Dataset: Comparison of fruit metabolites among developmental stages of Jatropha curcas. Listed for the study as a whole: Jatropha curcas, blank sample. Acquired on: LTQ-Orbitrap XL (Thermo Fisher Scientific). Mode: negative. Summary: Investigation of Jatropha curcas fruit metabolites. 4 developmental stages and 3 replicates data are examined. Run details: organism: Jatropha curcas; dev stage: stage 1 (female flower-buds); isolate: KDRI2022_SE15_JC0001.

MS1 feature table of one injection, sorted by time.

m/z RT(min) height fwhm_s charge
622.717 5.58 2.6e5 7 -
706.679 5.58 2.6e5 7 -
164.957 5.58 2.3e5 7 -
790.641 5.58 1.8e5 7 -
472.768 5.58 1.7e5 7 -
476.023 5.58 1.6e5 7 -
584.763 5.58 1.6e5 7 -
452.795 5.61 1.1e6 7 -
568.747 5.61 1.1e6 7 -
278.907 5.61 9.9e5 7 -
266.890 5.61 9.3e5 7 -
368.834 5.61 8.3e5 5 -
434.812 5.61 7.4e5 9 -
690.663 5.61 6.8e5 7 -
652.708 5.61 6.6e5 7 -
182.929 5.61 6.4e5 7 -
606.702 5.61 6.1e5 7 -
402.823 5.61 5.8e5 7 -
522.741 5.61 5.8e5 7 -
486.783 5.61 5.5e5 7 -
620.718 5.61 5.3e5 7 -
386.809 5.61 4.7e5 9 -
310.897 5.61 4.7e5 7 -
330.879 5.61 4.4e5 5 -
318.861 5.61 3.9e5 7 -
226.936 5.61 3.1e5 7 -
302.848 5.61 2.9e5 9 -
338.824 5.64 6.6e5 5 -
154.062 5.64 2.6e5 9 -
202.892 5.67 1.1e6 5 -
286.853 5.67 9.2e5 5 -
120.928 5.67 8.2e5 7 -
104.035 5.70 7.6e5 5 -
244.834 5.70 5.4e5 5 -
209.081 5.70 4.6e5 7 -
284.098 5.70 4.4e5 5 -
172.899 5.70 4.2e5 7 -
298.994 5.70 3.5e5 5 -
306.834 5.70 3.4e5 10 -
184.831 5.70 2.6e5 5 -
268.879 5.70 2.5e5 7 -
307.057 5.70 1.9e5 7 -
110.899 5.73 1.2e6 7 -
364.894 5.73 8.1e5 7 -
362.897 5.73 7.8e5 5 -
424.897 5.73 5.2e5 7 -
486.897 5.73 2.6e5 7 -
384.078 5.73 2.2e5 8 -
245.057 5.73 2.1e5 7 -
112.896 5.73 1.7e5 7 -
575.078 5.76 2.8e5 8 -
292.959 5.76 2.7e5 7 -
416.916 5.76 2.5e5 7 -
164.917 5.76 2.4e5 8 -
418.913 5.76 2.1e5 7 -
131.046 5.76 2.0e5 7 -
282.962 5.76 1.6e5 8 -
333.059 5.76 1.5e5 12 -
148.061 5.76 1.4e5 7 -
162.920 5.78 8.7e5 10 -
267.963 5.78 7.8e5 7 -
205.963 5.78 6.5e5 7 -
277.023 5.78 5.6e5 8 -
412.965 5.78 5.2e5 8 -
342.983 5.78 3.7e5 12 -
528.165 5.78 3.4e5 8 1
457.096 5.78 2.2e5 10 -
207.960 5.78 1.9e5 7 -
274.936 5.78 1.5e5 7 -
344.981 5.78 1.4e5 7 -
214.049 5.78 1.4e5 7 -
259.981 5.81 7.4e5 8 -
147.030 5.81 7.0e5 15 -
365.939 5.81 6.6e5 7 -
132.946 5.81 6.4e5 14 -
375.009 5.81 3.6e5 7 -
446.078 5.81 3.5e5 14 -
357.958 5.81 3.4e5 8 -
265.067 5.81 3.0e5 7 -
327.984 5.81 2.7e5 7 -
134.943 5.81 2.3e5 12 -
637.078 5.81 2.3e5 10 -
356.999 5.81 1.8e5 12 -
244.022 5.81 1.6e5 17 -
404.983 5.81 1.4e5 13 -
292.923 5.84 1.1e6 8 -
307.007 5.84 7.7e5 12 -
224.921 5.84 7.2e5 12 -
455.080 5.84 3.6e5 10 1
288.996 5.84 3.2e5 10 -
735.055 5.84 2.7e5 10 -
134.993 5.84 2.5e5 12 -
428.855 5.84 2.5e5 7 -
833.031 5.84 2.0e5 8 -
663.198 5.84 2.0e5 12 1
378.971 5.84 1.5e5 7 -
222.025 5.87 1.1e6 8 -
322.897 5.87 6.3e5 8 -
565.047 5.87 6.3e5 10 1
453.064 5.87 6.0e5 9 1
183.035 5.87 5.6e5 9 -
697.099 5.87 4.6e5 8 1
284.941 5.87 3.9e5 7 -
434.037 5.87 3.2e5 7 -
314.916 5.87 3.2e5 7 -
110.985 5.87 3.1e5 13 -
200.980 5.87 3.1e5 10 -
367.064 5.87 2.8e5 9 -
377.963 5.87 2.4e5 9 -
727.073 5.87 2.3e5 7 -
341.015 5.87 2.2e5 7 -
276.960 5.87 2.0e5 8 -
385.945 5.87 1.8e5 7 -
126.944 5.87 1.8e5 10 -
761.175 5.87 1.8e5 8 -
257.054 5.87 1.7e5 10 -
208.962 5.87 1.7e5 8 -
306.939 5.87 1.6e5 7 -
171.006 5.87 1.5e5 22 -
420.874 5.87 1.4e5 7 -
355.088 5.90 9.8e5 12 1
445.083 5.90 8.8e5 7 -
305.064 5.90 4.6e5 10 -
231.894 5.90 4.5e5 18 -
629.096 5.90 3.9e5 10 1
1003.298 5.90 3.6e5 9 1
283.030 5.90 3.0e5 8 -
438.097 5.90 2.3e5 12 1
391.064 5.90 2.0e5 10 -
281.015 5.90 1.9e5 12 -
755.209 5.90 1.9e5 7 -
336.981 5.90 1.9e5 12 -
711.182 5.90 1.8e5 8 -
517.140 5.90 1.7e5 12 -
479.124 5.90 1.7e5 12 -
857.240 5.90 1.6e5 9 -
447.098 5.90 1.6e5 9 -
613.138 5.90 1.5e5 10 -
537.122 5.90 1.5e5 13 -
307.061 5.90 1.4e5 10 -
371.083 5.92 9.0e5 10 1
299.025 5.92 8.9e5 10 -
419.067 5.92 3.4e5 12 -
362.049 5.92 2.7e5 5 -
272.054 5.92 2.7e5 7 -
380.059 5.92 2.3e5 5 -
340.088 5.92 1.9e5 7 -
329.072 5.95 7.7e5 10 1
402.125 5.95 6.5e5 8 -
694.240 5.95 5.8e5 10 1
290.064 5.95 4.7e5 8 -
275.053 5.95 2.9e5 8 -
702.222 5.95 1.8e5 11 -
133.014 5.95 1.8e5 18 -
293.027 5.95 1.6e5 15 -
384.114 5.95 1.5e5 5 -
174.046 5.98 9.9e5 7 -
325.125 5.98 9.3e5 11 1
356.106 5.98 7.3e5 8 -
176.043 5.98 5.2e5 7 -
640.221 5.98 5.0e5 8 1
408.127 5.98 4.3e5 10 1
405.088 5.98 3.4e5 15 1
416.109 5.98 3.1e5 8 -
236.046 5.98 3.1e5 7 -
118.051 5.98 2.0e5 13 -
539.137 5.98 1.8e5 13 -
184.074 5.98 1.6e5 6 -
388.146 6.01 8.6e5 8 1
245.043 6.01 7.0e5 28 -
338.156 6.01 2.6e5 8 -
364.137 6.01 2.1e5 6 -
334.127 6.01 1.6e5 8 -
395.096 6.03 1.2e6 16 -
238.093 6.03 8.8e5 8 -
339.140 6.03 6.0e5 8 -
418.156 6.03 1.7e5 8 -
494.208 6.03 1.7e5 8 -
269.059 6.03 1.5e5 15 -
391.109 6.06 1.1e6 10 1
291.048 6.06 4.7e5 15 1
269.056 6.06 3.9e5 16 -
325.077 6.06 2.8e5 16 1
430.156 6.06 2.1e5 10 -
247.040 6.06 1.8e5 16 -
465.145 6.06 1.4e5 8 -
299.062 6.09 1.1e6 16 1
405.124 6.09 7.0e5 15 1
271.067 6.09 4.5e5 10 -
346.090 6.09 3.6e5 6 -
379.082 6.09 2.7e5 15 -
217.048 6.09 2.4e5 11 -
488.161 6.09 2.1e5 11 -
580.209 6.09 2.1e5 10 -
644.216 6.09 1.5e5 6 -
611.203 6.11 8.0e5 8 1
917.297 6.11 6.6e5 8 1
433.119 6.11 5.6e5 11 1
119.035 6.11 5.4e5 20 -
562.198 6.11 5.0e5 8 1
327.057 6.11 4.8e5 18 1
654.245 6.11 4.7e5 8 1
537.166 6.11 3.8e5 13 -
435.135 6.11 3.0e5 8 1
625.182 6.11 2.1e5 6 -
867.274 6.11 1.9e5 6 -
260.980 6.11 1.4e5 11 -
258.982 6.11 1.4e5 13 -
561.214 6.11 1.4e5 8 -
681.209 6.14 9.9e5 13 1
202.072 6.14 6.0e5 8 -
419.140 6.14 3.9e5 8 -
415.145 6.14 3.6e5 10 1
397.093 6.14 3.3e5 16 -
255.072 6.14 3.0e5 13 -
503.161 6.14 2.3e5 15 -
764.255 6.14 2.2e5 10 -
191.056 6.14 2.1e5 10 -
344.102 6.14 2.0e5 8 -
589.102 6.14 1.8e5 8 -
371.119 6.14 1.6e5 8 -
457.096 6.14 1.6e5 18 -
793.237 6.14 1.5e5 8 -
307.043 6.14 1.4e5 16 -
113.024 6.17 6.4e5 16 -
581.193 6.17 4.6e5 10 1
269.044 6.17 3.9e5 11 -
269.042 6.17 3.6e5 16 -
549.178 6.17 3.6e5 6 -
131.035 6.17 3.5e5 16 -
364.125 6.17 3.3e5 11 1
843.261 6.17 3.0e5 15 1
321.963 6.17 2.4e5 10 -
101.024 6.19 1.1e6 20 1
143.035 6.19 8.8e5 13 -
399.025 6.19 8.3e5 15 1
355.088 6.19 8.0e5 11 1
277.023 6.19 7.4e5 13 1
618.225 6.19 7.2e5 8 1
365.085 6.19 3.6e5 8 -
475.141 6.19 2.9e5 10 -
185.022 6.19 2.8e5 8 -
361.098 6.19 2.8e5 13 -
225.056 6.19 2.4e5 11 -
165.043 6.19 2.2e5 10 -
225.067 6.19 1.8e5 18 -
165.044 6.19 1.5e5 8 -
255.036 6.22 8.2e5 10 1
385.121 6.22 5.9e5 10 -
209.067 6.22 5.8e5 11 -
475.130 6.22 5.6e5 11 1
412.146 6.22 4.9e5 8 -
207.015 6.22 3.5e5 13 -
130.051 6.22 2.3e5 10 -
473.150 6.22 2.3e5 13 1
933.316 6.22 2.1e5 7 1
519.179 6.22 2.1e5 8 -
415.132 6.22 2.1e5 8 -
706.240 6.22 1.4e5 17 -
403.109 6.25 1.2e6 17 1
440.140 6.25 8.4e5 8 1
129.019 6.25 7.3e5 17 -
405.151 6.25 7.1e5 8 1
242.052 6.25 6.6e5 10 -
677.200 6.25 5.1e5 10 1
300.049 6.25 3.9e5 10 -
368.120 6.25 3.7e5 8 -
551.182 6.25 3.7e5 13 1
309.080 6.25 2.8e5 8 -
312.130 6.25 2.7e5 20 -
767.254 6.25 2.5e5 7 -
589.162 6.25 2.1e5 12 -
649.205 6.25 2.1e5 8 -
336.105 6.25 1.9e5 8 -
371.105 6.25 1.7e5 12 -
241.056 6.25 1.6e5 12 -
341.095 6.28 1.1e6 10 1
693.217 6.28 1.1e6 12 1
197.067 6.28 6.7e5 15 -
516.193 6.28 6.7e5 8 1
273.024 6.28 6.3e5 10 -
359.119 6.28 5.3e5 15 1
665.222 6.28 3.7e5 7 -
273.014 6.28 3.5e5 10 -
449.078 6.28 3.3e5 8 -
167.056 6.28 3.1e5 15 -
292.067 6.28 2.6e5 10 -
479.161 6.28 2.3e5 12 -
352.099 6.28 2.3e5 7 -
151.061 6.28 2.2e5 15 -
425.080 6.28 2.1e5 10 -
205.035 6.28 2.1e5 12 -
615.139 6.28 2.0e5 13 -
383.105 6.28 1.7e5 8 -
831.284 6.28 1.6e5 8 1
349.090 6.28 1.5e5 12 -
476.103 6.28 1.5e5 7 -
211.024 6.28 1.4e5 12 -
389.057 6.28 1.4e5 10 -
265.042 6.31 1.2e6 10 1
524.156 6.31 2.7e5 13 -
596.152 6.31 2.3e5 12 2
461.114 6.31 1.8e5 10 -
399.100 6.31 1.7e5 8 -
447.099 6.31 1.5e5 12 -
354.140 6.31 1.4e5 7 -
635.189 6.33 5.2e5 8 -
679.215 6.33 4.9e5 13 1
1189.301 6.33 3.1e5 7 1
161.009 6.33 2.6e5 12 -
487.152 6.33 2.3e5 10 -
1363.475 6.33 2.0e5 8 1
301.077 6.36 6.2e5 8 -
443.126 6.36 5.0e5 8 -
373.098 6.36 4.1e5 8 -
449.151 6.36 3.5e5 8 -
456.172 6.36 3.4e5 7 -
457.119 6.36 2.9e5 23 -
338.109 6.36 2.9e5 8 -
506.119 6.36 2.4e5 13 2
233.007 6.36 2.3e5 7 -
310.078 6.36 2.2e5 8 -
356.119 6.36 2.1e5 7 -
401.093 6.36 1.9e5 19 -
549.130 6.36 1.6e5 8 -
309.023 6.36 1.4e5 7 -
221.030 6.39 9.9e5 19 1
639.198 6.39 6.4e5 9 1
193.035 6.39 6.4e5 38 -
429.147 6.39 6.3e5 8 -
447.135 6.39 5.7e5 10 1
289.069 6.39 5.5e5 9 -
801.251 6.39 4.3e5 9 1
593.156 6.39 3.9e5 10 1
357.067 6.39 3.7e5 12 1
419.140 6.39 3.4e5 8 -
279.052 6.39 3.1e5 7 -
1021.331 6.39 2.7e5 7 -
291.066 6.39 2.2e5 7 -
602.202 6.39 1.8e5 9 -
329.109 6.39 1.6e5 12 -
351.069 6.39 1.6e5 7 -
351.060 6.39 1.5e5 7 -
601.137 6.39 1.5e5 8 -
539.138 6.39 1.3e5 10 -
549.166 6.42 1.1e6 15 1
521.171 6.42 9.2e5 10 1
439.085 6.42 8.7e5 15 1
579.177 6.42 8.4e5 25 1
507.156 6.42 7.8e5 22 1
1201.394 6.42 5.8e5 9 1
535.151 6.42 4.5e5 10 1
253.093 6.42 3.5e5 10 -
565.161 6.42 3.2e5 10 1
771.240 6.42 3.1e5 7 1
886.304 6.42 2.3e5 9 1
631.185 6.42 1.7e5 9 -
981.314 6.42 1.6e5 9 -
132.067 6.42 1.5e5 14 -
881.253 6.42 1.5e5 9 1
563.145 6.45 7.6e5 14 1
891.282 6.45 5.9e5 10 1
474.182 6.45 4.2e5 9 -
641.213 6.45 3.8e5 7 -
816.298 6.45 2.6e5 7 -
1123.317 6.45 2.5e5 10 1
404.104 6.45 2.3e5 12 -
1161.377 6.45 2.1e5 7 -
1019.291 6.45 1.6e5 15 2
781.186 6.45 1.5e5 12 -
1113.357 6.45 1.3e5 7 1
1071.345 6.48 1.1e6 9 1
1025.340 6.48 9.9e5 9 1
1061.316 6.48 6.8e5 10 1
1070.337 6.48 4.3e5 7 2
1293.419 6.48 3.9e5 7 1
1241.396 6.48 3.9e5 9 2
514.177 6.48 3.9e5 9 -
1412.953 6.48 2.4e5 7 -
1367.457 6.48 2.3e5 7 -
856.293 6.48 2.1e5 7 -
1115.335 6.48 1.7e5 9 1
899.279 6.48 1.4e5 7 2
551.146 6.48 1.4e5 14 -
561.077 6.50 8.7e5 12 1
781.202 6.50 6.6e5 14 1
1032.333 6.50 5.1e5 12 1
903.194 6.50 3.8e5 9 -
813.191 6.50 2.7e5 9 1
531.156 6.50 2.2e5 10 -
699.219 6.50 2.0e5 9 -
905.189 6.50 1.7e5 9 -
488.162 6.50 1.5e5 10 -
1465.432 6.50 1.4e5 7 -
439.076 6.53 6.6e5 18 -
677.177 6.53 2.6e5 12 2
471.075 6.53 2.2e5 10 -
157.037 6.53 2.2e5 7 -
488.198 6.53 2.1e5 7 -
189.040 6.53 2.1e5 10 -
